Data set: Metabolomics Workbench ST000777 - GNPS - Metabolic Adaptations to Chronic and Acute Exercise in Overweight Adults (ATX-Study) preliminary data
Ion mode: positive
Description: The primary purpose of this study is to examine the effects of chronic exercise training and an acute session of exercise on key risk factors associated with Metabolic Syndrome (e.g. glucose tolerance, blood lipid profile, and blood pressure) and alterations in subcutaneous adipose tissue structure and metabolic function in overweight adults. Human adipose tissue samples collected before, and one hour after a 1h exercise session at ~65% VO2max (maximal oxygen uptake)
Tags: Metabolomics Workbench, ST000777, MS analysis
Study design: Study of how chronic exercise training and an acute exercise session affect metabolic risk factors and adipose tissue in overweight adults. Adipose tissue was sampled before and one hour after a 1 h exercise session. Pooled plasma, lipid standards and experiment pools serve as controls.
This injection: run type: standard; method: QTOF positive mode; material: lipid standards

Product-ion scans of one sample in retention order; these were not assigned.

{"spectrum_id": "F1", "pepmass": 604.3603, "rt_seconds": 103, "peaks": [[88.1135, 23], [100.1094, 8], [101.1195, 17], [102.1286, 92], [418.2806, 68], [445.1950, 52], [544.1896, 58], [604.3621, 999]]}

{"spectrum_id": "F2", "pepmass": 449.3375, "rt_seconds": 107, "peaks": [[59.0614, 193], [88.1143, 88], [123.0408, 70], [224.9351, 94], [238.9507, 97], [266.9768, 154], [284.9896, 212], [285.0499, 212], [449.3425, 999]]}

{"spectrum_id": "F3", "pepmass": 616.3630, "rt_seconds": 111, "peaks": [[83.0906, 8], [100.1120, 46], [119.0877, 37], [383.1891, 16], [517.2613, 268], [532.3345, 19], [616.3544, 999]]}

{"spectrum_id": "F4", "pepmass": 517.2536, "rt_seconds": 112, "peaks": [[119.0856, 230], [328.2880, 81], [374.9500, 172], [456.8817, 285], [456.9285, 190], [456.9572, 285], [458.2850, 999], [458.3053, 238]]}

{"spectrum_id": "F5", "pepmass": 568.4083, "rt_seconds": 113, "peaks": [[104.1065, 24], [184.0717, 159], [492.3427, 67], [510.3551, 999], [568.4076, 137]]}

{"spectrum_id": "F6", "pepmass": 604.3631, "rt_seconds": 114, "peaks": [[88.1123, 94], [88.1220, 25], [240.2689, 90], [604.3593, 999]]}

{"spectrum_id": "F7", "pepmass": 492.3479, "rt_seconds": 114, "peaks": [[86.0958, 22], [307.1091, 103], [363.1744, 201], [475.2932, 311], [492.3409, 999]]}

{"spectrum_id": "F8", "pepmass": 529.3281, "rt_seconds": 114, "peaks": [[104.1072, 61], [162.9465, 62], [240.0954, 22], [260.9299, 37], [327.2859, 45], [433.1951, 40], [433.2773, 6], [445.2003, 24], [492.2582, 13], [492.2789, 58], [492.3493, 129], [499.7897, 30], [529.3282, 999]]}

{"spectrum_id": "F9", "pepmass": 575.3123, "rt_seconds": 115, "peaks": [[59.0616, 120], [473.2539, 37], [532.3331, 183], [575.3121, 999]]}

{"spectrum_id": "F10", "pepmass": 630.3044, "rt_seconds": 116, "peaks": [[104.1117, 75], [203.0155, 25], [244.9520, 35], [262.0794, 21], [504.9654, 57], [514.2531, 29], [527.2014, 294], [527.2161, 110], [532.3312, 203], [548.3073, 79], [548.3347, 105], [630.3008, 999]]}

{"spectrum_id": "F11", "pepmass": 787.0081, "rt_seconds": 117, "peaks": [[104.1121, 19], [473.2618, 220], [532.3394, 999], [533.3358, 14], [533.3541, 56], [787.0009, 303]]}

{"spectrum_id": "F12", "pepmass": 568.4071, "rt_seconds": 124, "peaks": [[104.1074, 26], [184.0726, 191], [492.3456, 67], [510.3563, 999], [568.4061, 145]]}

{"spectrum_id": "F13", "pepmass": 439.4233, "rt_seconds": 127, "peaks": [[88.1143, 599], [101.1111, 177], [154.9317, 55], [214.9537, 999], [256.9674, 211], [257.0081, 211], [318.9752, 137], [318.9918, 550], [379.0488, 86], [379.0694, 342], [379.1395, 257], [421.2881, 180]]}

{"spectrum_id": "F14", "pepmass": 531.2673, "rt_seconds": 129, "peaks": [[119.0835, 261], [119.0898, 212], [133.0634, 26], [531.2693, 999]]}

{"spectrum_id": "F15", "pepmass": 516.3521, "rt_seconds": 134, "peaks": [[177.1081, 234], [277.2100, 585], [359.2098, 999]]}

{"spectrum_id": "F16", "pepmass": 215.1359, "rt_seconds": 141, "peaks": [[69.9625, 197], [71.9416, 41], [112.9208, 43], [113.9511, 970], [131.0820, 118], [131.9619, 280], [154.9308, 71], [154.9374, 36], [154.9782, 999], [155.9965, 50], [172.9412, 30], [173.1300, 121], [174.0096, 113], [196.9404, 80], [198.1303, 85], [215.1337, 219]]}

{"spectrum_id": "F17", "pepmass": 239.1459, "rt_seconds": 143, "peaks": [[59.0506, 68], [102.0886, 390], [110.0219, 185], [127.0479, 199], [128.0346, 100], [154.0905, 219], [156.1092, 165], [163.0777, 999], [180.9700, 59], [180.9833, 59], [197.1110, 124]]}

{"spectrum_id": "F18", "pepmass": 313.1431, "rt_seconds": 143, "peaks": [[91.0540, 428], [121.0271, 31], [149.0249, 999], [205.0853, 153], [239.0679, 132], [252.8956, 226], [253.1481, 136], [313.1386, 730]]}

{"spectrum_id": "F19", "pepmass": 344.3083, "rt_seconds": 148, "peaks": [[98.9851, 324], [102.0891, 20], [133.0836, 15], [152.0612, 33], [153.0663, 25], [174.9899, 255], [215.0272, 169], [233.0455, 10], [250.9984, 211], [251.0362, 10], [251.0491, 31], [268.3011, 22], [327.0074, 556], [327.0792, 999], [327.2008, 42]]}

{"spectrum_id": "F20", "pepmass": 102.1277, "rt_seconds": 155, "peaks": [[53.0035, 6], [58.0711, 11], [60.0472, 403], [60.0842, 170], [102.1299, 999]]}

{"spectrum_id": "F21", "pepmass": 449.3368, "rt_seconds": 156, "peaks": [[59.0656, 153], [328.9460, 999], [348.1315, 685]]}

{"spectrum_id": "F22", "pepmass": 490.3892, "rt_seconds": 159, "peaks": [[100.1122, 999], [100.1175, 143]]}

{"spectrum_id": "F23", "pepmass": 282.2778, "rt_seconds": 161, "peaks": [[83.0835, 152], [83.0918, 101], [98.9746, 165], [101.9485, 653], [162.0064, 999], [162.0293, 846], [222.0625, 743], [265.1317, 722]]}

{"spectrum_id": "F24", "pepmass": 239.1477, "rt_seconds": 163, "peaks": [[77.0408, 67], [105.0364, 545], [128.0320, 43], [152.0690, 141], [152.9213, 141], [163.0760, 437], [170.0826, 50], [239.1460, 999]]}

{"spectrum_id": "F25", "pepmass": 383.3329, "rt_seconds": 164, "peaks": [[84.0807, 7], [88.1146, 33], [112.9227, 91], [130.9335, 204], [154.9377, 39], [156.9276, 20], [164.0814, 20], [172.9790, 108], [174.9213, 21], [190.9926, 41], [201.0110, 33], [216.9536, 35], [216.9684, 46], [218.9146, 113], [218.9462, 110], [234.9778, 30], [234.9871, 72], [256.9644, 88], [260.9602, 38], [262.8943, 38], [271.1591, 64], [278.9655, 26], [278.9821, 52], [279.0575, 26], [321.0239, 70], [322.9646, 56], [322.9885, 330], [366.2205, 30], [383.3324, 999]]}

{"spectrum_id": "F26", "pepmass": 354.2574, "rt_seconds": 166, "peaks": [[57.0713, 185], [73.0275, 239], [87.0411, 571], [88.1162, 870], [103.0760, 284], [127.8941, 316], [139.0758, 82], [162.9294, 468], [180.9752, 776], [225.0708, 419], [252.1659, 111], [293.9728, 360], [319.2308, 999]]}

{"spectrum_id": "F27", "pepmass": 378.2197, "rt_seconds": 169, "peaks": [[98.9746, 27], [100.1103, 83], [105.0684, 9], [182.0959, 105], [204.9393, 26], [256.9668, 423], [257.9282, 29], [257.9648, 295], [279.0958, 314], [295.1996, 63], [297.0188, 63], [318.0155, 311], [363.1957, 70], [378.2188, 999]]}

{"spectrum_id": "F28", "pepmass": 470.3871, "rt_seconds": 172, "peaks": [[59.0620, 74], [88.1127, 999], [305.9775, 169], [453.3658, 618]]}

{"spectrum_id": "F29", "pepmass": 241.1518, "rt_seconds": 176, "peaks": [[127.0829, 136], [180.9790, 999], [195.1277, 42]]}

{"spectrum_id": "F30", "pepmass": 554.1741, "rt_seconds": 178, "peaks": [[207.0317, 116], [223.0645, 172], [241.0872, 16], [265.0236, 33], [266.9999, 200], [281.0505, 174], [297.0773, 22], [341.0225, 12], [355.0705, 490], [371.1018, 999], [415.0305, 20], [429.0858, 62], [431.9201, 46], [433.8495, 10], [445.1136, 26], [445.1315, 26], [493.8925, 17], [493.9169, 11], [519.1349, 94], [519.1508, 26], [537.1530, 58], [554.1777, 314]]}
